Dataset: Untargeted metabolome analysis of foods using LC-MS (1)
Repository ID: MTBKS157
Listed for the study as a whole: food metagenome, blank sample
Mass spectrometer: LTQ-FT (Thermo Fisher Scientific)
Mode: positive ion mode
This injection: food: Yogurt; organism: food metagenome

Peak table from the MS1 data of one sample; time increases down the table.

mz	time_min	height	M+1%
792.672	44.60	1.0e5	-
552.793	44.60	9.4e4	53
859.959	44.60	9.2e4	-
1074.572	44.60	8.5e4	122
782.054	44.60	6.1e4	-
568.300	44.60	6.1e4	-
1228.372	44.63	1.1e5	-
1227.798	44.63	6.6e4	65
996.306	44.63	6.5e4	69
792.922	44.66	8.0e4	-
825.443	44.66	6.1e4	-
860.058	44.69	1.1e5	-
1233.781	44.69	6.9e4	-
1233.639	44.69	6.4e4	-
1233.353	44.72	6.8e4	-
1233.494	44.72	6.7e4	-
824.942	44.75	7.8e4	-
825.192	44.75	7.0e4	53
785.414	44.78	9.8e4	-
683.858	44.78	7.2e4	85
785.915	44.81	1.7e5	-
1135.474	44.81	7.1e4	-
690.495	44.81	6.1e4	-
717.389	44.84	3.0e5	155
853.202	44.84	2.5e5	76
1007.566	44.84	1.2e5	-
1007.316	44.84	8.6e4	79
545.310	44.84	8.0e4	-
911.353	44.84	7.8e4	-
785.664	44.87	1.9e5	58
1148.589	44.90	7.0e4	-
1146.395	44.94	2.7e5	15
819.139	44.94	2.3e5	-
819.283	44.94	2.0e5	-
818.996	44.94	1.8e5	-
1004.520	44.94	7.1e4	172
1064.139	44.97	2.8e5	-
1240.830	44.97	2.6e5	81
1064.284	44.97	1.7e5	-
954.995	44.97	1.6e5	-
